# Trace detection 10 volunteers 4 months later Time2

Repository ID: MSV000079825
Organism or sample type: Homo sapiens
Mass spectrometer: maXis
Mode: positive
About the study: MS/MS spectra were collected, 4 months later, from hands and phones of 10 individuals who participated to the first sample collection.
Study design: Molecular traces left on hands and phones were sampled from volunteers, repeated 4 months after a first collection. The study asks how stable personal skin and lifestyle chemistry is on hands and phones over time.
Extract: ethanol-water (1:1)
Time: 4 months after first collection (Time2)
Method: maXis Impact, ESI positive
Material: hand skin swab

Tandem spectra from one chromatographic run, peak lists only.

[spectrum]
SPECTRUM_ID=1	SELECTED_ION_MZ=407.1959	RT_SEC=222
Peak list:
405.2322	35
388.2378	25
363.1437	22
345.2633	27
333.1601	26
316.0999	26
293.1379	66
251.1238	100
243.0060	23
233.1149	27
222.1206	24
204.1051	22
201.0938	26
95.0462	27

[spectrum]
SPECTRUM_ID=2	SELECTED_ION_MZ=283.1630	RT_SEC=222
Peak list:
265.1682	43
263.1901	36
263.1255	43
259.0447	39
242.0668	35
239.0664	34
237.1286	37
173.1636	44
155.0704	41
147.0840	39
146.0696	36
139.1045	35
107.0503	100
95.0443	38

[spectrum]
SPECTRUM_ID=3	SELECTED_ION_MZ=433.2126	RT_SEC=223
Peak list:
433.2171	100
431.2383	63
417.2651	61
397.2206	67
370.0897	48
349.1927	48
349.0679	54
325.1013	51
308.1640	85
307.1659	54
267.1667	51
217.1008	50
187.0529	58
107.0509	51

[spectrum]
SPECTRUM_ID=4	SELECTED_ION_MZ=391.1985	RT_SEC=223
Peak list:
389.2341	100
389.1842	34
374.1861	33
277.0931	38
258.1385	34
229.0976	34
227.1278	46
210.0910	33
188.1032	51
183.1349	42
181.0500	33
177.1091	33
143.1093	33
99.0378	53

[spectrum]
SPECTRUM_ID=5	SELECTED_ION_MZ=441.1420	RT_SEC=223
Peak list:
441.1447	50
439.2675	100
439.2553	94
423.2269	32
317.1308	33
249.0938	31
225.0910	26
216.0701	26
207.0675	28
205.1018	26
183.0651	26
177.1623	27
123.0391	27
111.0812	29

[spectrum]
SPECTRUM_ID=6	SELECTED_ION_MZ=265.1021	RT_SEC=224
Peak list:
247.1365	55
244.0893	56
243.1087	99
217.0805	100
207.0990	54
206.0902	81
205.1417	54
205.0831	80
197.0924	53
191.1034	49
191.0648	50
164.0600	56
145.0469	57
91.0533	69

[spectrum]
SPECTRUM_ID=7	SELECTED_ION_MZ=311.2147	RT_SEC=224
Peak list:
311.2190	85
309.1679	100
295.2168	70
295.1942	86
293.2112	98
256.0777	71
239.1775	67
213.0615	67
211.1724	83
209.1159	83
161.9839	76
121.0975	68
99.0921	71
95.0464	68

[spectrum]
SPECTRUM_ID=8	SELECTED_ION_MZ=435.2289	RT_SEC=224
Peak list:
435.2340	100
433.2581	14
433.2220	14
418.1333	12
417.2204	14
403.1591	11
307.1647	17
245.1376	13
197.0477	11
173.1141	10
171.1245	10
171.0880	12
133.0845	14
123.0480	10

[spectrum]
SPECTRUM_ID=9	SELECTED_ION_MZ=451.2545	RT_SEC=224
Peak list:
449.2485	100
449.1319	15
433.2587	49
431.1296	16
413.2149	32
411.1361	17
393.1951	23
349.1326	16
333.0879	14
317.1982	15
245.1424	18
187.0286	16
184.0670	14
171.1140	16

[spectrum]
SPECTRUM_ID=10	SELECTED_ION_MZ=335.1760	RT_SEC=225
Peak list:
333.1678	92
322.1732	67
317.1737	100
317.1028	77
316.1093	60
301.0855	62
291.1275	62
245.0491	67
223.1158	62
213.0152	61
200.1584	70
131.0901	62
123.1143	72
113.0576	61

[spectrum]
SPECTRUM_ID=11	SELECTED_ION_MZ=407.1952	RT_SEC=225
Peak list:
405.2407	58
389.2345	41
373.2415	41
362.2651	41
358.1140	44
265.1466	48
255.1075	43
251.1320	100
230.1265	41
227.0332	85
208.1128	44
193.1311	40
133.0945	42
118.0491	39

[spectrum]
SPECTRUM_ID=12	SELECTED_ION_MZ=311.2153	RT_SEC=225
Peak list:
309.1878	47
295.1896	46
295.1244	50
293.2068	73
277.1757	66
269.0999	49
258.0628	48
193.1601	71
175.1496	79
158.0641	50
125.0592	100
114.0119	52
107.0862	51
107.0512	47

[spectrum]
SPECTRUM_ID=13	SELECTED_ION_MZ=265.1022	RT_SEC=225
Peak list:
255.1361	85
247.0909	85
228.0269	82
206.0979	96
205.0816	96
195.0387	97
193.1615	100
181.0592	85
170.0770	85
167.0641	84
159.0440	84
107.0512	82
98.9806	82
95.0833	87

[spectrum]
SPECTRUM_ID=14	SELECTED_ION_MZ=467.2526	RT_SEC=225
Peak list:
465.2847	59
465.2452	100
465.1710	60
449.2589	64
448.1215	50
442.1380	56
347.2676	48
326.1615	55
263.0099	48
239.0915	52
188.0973	50
166.0957	50
149.0266	48
107.0512	56

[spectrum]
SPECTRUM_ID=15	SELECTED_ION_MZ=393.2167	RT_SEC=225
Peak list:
391.2055	100
375.2113	66
343.0930	73
298.0885	70
293.0962	63
260.1066	61
247.1598	70
245.1894	62
227.1274	90
155.1005	62
125.0970	74
125.0609	70
112.0841	63
110.0725	67

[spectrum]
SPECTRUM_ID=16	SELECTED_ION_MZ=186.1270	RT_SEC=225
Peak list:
164.1131	68
163.1112	100
160.0597	53
154.0464	66
151.0035	48
145.9569	44
145.0926	53
141.0859	44
126.9688	50
121.0232	51
117.9733	55
107.0842	52
98.9569	42
98.0482	59

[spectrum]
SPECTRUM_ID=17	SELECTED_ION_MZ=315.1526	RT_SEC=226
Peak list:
297.1854	18
269.0998	17
244.0842	15
211.0708	18
209.0081	16
191.1055	24
177.0928	18
149.0595	41
137.0583	17
134.0719	17
133.0654	45
130.0235	17
123.0480	15
107.0486	100

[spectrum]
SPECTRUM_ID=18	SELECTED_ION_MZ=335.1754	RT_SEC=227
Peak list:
333.1885	73
333.1620	87
317.1275	96
280.1381	100
253.1340	73
236.1921	71
236.0881	68
217.1188	84
215.1029	73
205.0648	78
168.0739	74
145.1021	74
107.0882	76
90.0552	75

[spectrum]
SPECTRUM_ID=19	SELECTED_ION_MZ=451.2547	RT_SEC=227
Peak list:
449.2571	100
449.2174	34
427.2129	15
412.2129	15
349.1715	14
322.2517	16
286.1090	15
249.1105	19
245.1390	17
225.1072	16
209.1211	20
191.1035	19
164.0984	15
152.0471	14

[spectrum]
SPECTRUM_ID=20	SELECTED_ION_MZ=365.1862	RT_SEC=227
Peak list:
363.2271	81
363.1852	80
356.1731	62
327.2225	62
292.0850	62
277.3470	60
267.1607	87
226.1105	58
203.1229	59
168.0791	64
133.1030	54
125.0942	100
121.0661	64
97.0967	56

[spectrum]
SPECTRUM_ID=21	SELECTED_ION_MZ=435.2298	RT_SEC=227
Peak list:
435.2340	100
433.2428	22
433.2204	14
433.2148	15
415.1923	10
278.1696	11
249.1052	18
228.0539	10
225.1060	10
225.0821	11
197.0590	10
166.0879	10
153.0574	10
107.0829	11

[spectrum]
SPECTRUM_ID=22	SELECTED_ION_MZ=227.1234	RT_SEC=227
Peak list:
210.9892	32
209.1863	33
209.1138	100
181.1205	53
179.0853	30
163.1104	98
163.0342	33
139.1116	32
139.0764	30
136.1207	30
135.1139	53
127.0516	30
109.0661	39
99.0438	30

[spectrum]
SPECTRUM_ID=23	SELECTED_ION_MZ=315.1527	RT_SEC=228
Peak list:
307.6718	42
296.0744	37
251.1080	38
237.0858	47
229.1068	37
207.0845	37
205.0817	42
191.1087	48
176.0328	43
158.1590	40
149.0676	40
139.0764	37
133.0661	100
107.0474	78

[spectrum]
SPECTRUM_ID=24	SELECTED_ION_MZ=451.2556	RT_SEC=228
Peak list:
449.2499	100
434.2639	47
433.2265	50
335.1819	45
333.1748	40
292.1646	48
287.0965	56
281.1480	33
245.1382	49
223.1342	32
151.0717	54
146.0938	39
124.0833	41
123.0803	48

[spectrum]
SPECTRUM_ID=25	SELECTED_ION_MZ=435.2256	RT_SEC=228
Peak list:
419.2403	92
415.2495	82
415.1431	85
367.2324	83
321.0983	88
279.1194	85
250.0589	82
249.1156	88
236.0993	77
229.0634	100
193.0782	79
175.0940	76
124.0788	82
123.0413	80

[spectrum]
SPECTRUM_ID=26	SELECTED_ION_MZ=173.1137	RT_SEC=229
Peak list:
156.1090	15
155.1056	100
155.0587	5
150.0131	7
137.0956	12
132.0049	6
127.1099	8
119.0830	8
119.0430	5
109.1001	5
99.0438	9
95.0836	18
93.0684	6
85.0266	5

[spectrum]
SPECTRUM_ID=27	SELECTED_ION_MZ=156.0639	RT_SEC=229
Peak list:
154.0683	28
154.0140	30
147.0599	31
145.0576	29
138.9825	29
137.0992	45
136.0325	43
127.1155	29
119.0843	26
117.9619	30
110.0995	26
109.0985	100
109.0162	29
81.0666	28

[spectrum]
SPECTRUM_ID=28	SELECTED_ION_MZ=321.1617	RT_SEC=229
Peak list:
321.1664	100
285.1163	30
271.0913	28
262.0839	31
261.0764	32
241.1635	30
232.1685	28
225.1086	31
219.0082	28
211.0846	29
174.0605	28
173.1087	33
150.0484	35
109.0661	33

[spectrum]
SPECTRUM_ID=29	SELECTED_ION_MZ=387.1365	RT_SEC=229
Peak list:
357.1394	64
337.1118	46
309.6647	48
287.0599	46
247.0853	66
235.0888	48
227.1827	49
207.1045	52
187.0720	47
176.0513	48
167.0692	100
163.0367	64
151.0502	53
125.0984	57

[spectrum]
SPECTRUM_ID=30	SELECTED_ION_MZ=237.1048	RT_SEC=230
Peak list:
230.0987	31
227.0746	27
226.1099	32
219.1376	28
219.1111	30
214.0849	28
206.0859	33
201.0994	34
195.0974	100
193.0836	31
179.0718	28
155.1026	27
141.0051	28
95.0904	32
